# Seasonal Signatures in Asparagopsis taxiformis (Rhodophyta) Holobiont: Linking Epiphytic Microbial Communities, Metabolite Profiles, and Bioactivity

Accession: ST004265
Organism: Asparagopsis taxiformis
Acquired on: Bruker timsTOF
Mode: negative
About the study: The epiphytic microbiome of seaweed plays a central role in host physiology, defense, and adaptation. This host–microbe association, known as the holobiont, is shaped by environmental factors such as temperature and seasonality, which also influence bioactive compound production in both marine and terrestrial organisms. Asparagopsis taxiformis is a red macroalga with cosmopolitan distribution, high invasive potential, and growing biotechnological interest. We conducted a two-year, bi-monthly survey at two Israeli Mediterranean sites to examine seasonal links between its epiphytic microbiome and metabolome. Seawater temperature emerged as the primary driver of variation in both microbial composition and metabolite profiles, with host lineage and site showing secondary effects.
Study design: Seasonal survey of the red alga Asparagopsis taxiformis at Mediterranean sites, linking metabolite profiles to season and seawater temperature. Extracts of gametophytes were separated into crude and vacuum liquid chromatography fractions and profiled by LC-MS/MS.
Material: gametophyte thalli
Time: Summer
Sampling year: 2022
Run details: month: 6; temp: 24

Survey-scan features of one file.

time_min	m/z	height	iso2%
7.11	411.2735	2.7e3	-
7.13	217.0032	1.3e3	-
7.13	208.9084	1.3e3	-
7.17	616.4925	3.5e3	-
7.17	620.4880	3.3e3	-
7.17	380.7448	2.8e3	-
7.17	467.1058	2.0e3	-
7.23	283.2283	3.7e3	-
7.23	361.0673	3.4e3	-
7.25	221.1551	4.2e3	-
7.25	335.2228	3.9e3	-
7.25	383.2438	2.6e3	-
7.25	555.2972	2.2e3	-
7.27	385.1368	1.8e3	-
7.27	547.1104	1.5e3	-
7.27	351.1814	1.2e3	-
7.32	291.0432	2.2e3	-
7.32	321.2419	1.8e3	-
7.32	313.2388	1.7e3	-
7.39	285.2438	2.5e3	-
7.39	485.2832	2.1e3	-
7.39	469.2817	1.7e3	-
7.39	461.1739	1.6e3	-
7.41	180.0796	2.2e3	-
7.42	337.0312	3.6e3	-
7.42	363.2182	2.6e3	-
7.42	541.0998	1.8e3	-
7.44	441.3011	1.3e3	-
7.46	447.1412	2.4e3	-
7.46	417.2654	1.9e3	-
7.46	323.2594	1.5e3	-
7.46	208.9089	1.4e3	-
7.48	469.1229	3.0e3	-
7.48	297.1863	2.2e3	-
7.48	608.9964	1.3e3	-
7.50	333.2209	4.2e3	-
7.50	360.2395	3.2e3	-
7.50	606.9983	3.1e3	-
7.50	337.2385	2.6e3	-
7.50	267.2337	1.4e3	-
7.52	337.2058	3.0e3	-
7.52	509.3529	1.5e3	-
7.55	567.3181	2.5e3	-
7.55	283.2280	2.2e3	-
7.55	541.1006	1.8e3	-
7.57	581.2296	2.8e3	-
7.59	391.2834	2.7e3	-
7.61	441.1426	2.7e3	-
7.61	136.8919	1.4e3	-
7.63	183.1030	2.4e3	-
7.63	439.1440	2.4e3	-
7.63	415.1449	2.2e3	-
7.63	345.2474	1.8e3	-
7.65	367.2493	1.5e3	-
7.69	371.3155	3.5e3	-
7.69	315.1972	1.9e3	-
7.69	339.2549	1.3e3	-
7.71	507.1385	2.1e3	-
7.73	425.2565	2.0e3	-
7.73	431.3018	1.8e3	-
7.75	391.2492	1.6e3	-
7.75	563.0260	1.3e3	-
7.77	321.2107	3.3e3	-
7.77	281.2487	3.0e3	-
7.77	289.1811	2.7e3	-
7.79	609.0138	3.6e3	-
7.79	288.7786	2.1e3	-
7.79	367.2853	1.6e3	-
7.81	325.2751	4.2e3	-
7.81	263.1654	3.6e3	-
7.81	357.2544	3.1e3	-
7.81	487.1645	1.6e3	-
7.83	425.1553	2.2e3	-
7.83	449.1908	1.3e3	-
7.83	469.2859	1.3e3	-
7.85	184.8637	2.5e3	-
7.89	341.2692	2.9e3	-
7.89	247.1706	2.7e3	-
7.91	121.0295	2.3e3	-
7.91	388.1555	2.1e3	-
7.91	394.3319	1.9e3	-
7.94	441.2619	1.8e3	-
7.96	257.2280	2.3e3	-
7.96	535.1518	1.6e3	-
7.98	557.4967	3.6e3	-
7.98	309.2047	2.6e3	-
8.00	323.2589	2.1e3	-
8.00	295.1888	1.9e3	-
8.00	497.1773	1.8e3	-
8.02	638.5126	3.8e3	-
8.02	491.3218	3.8e3	-
8.02	551.3434	3.4e3	-
8.02	640.5108	3.1e3	-
8.02	636.5148	3.0e3	-
8.02	411.2748	1.4e3	-
8.02	118.9267	1.3e3	-
8.04	533.1533	4.3e3	-
8.04	383.3169	3.9e3	-
8.06	579.0491	3.9e3	-
8.06	567.2751	2.6e3	-
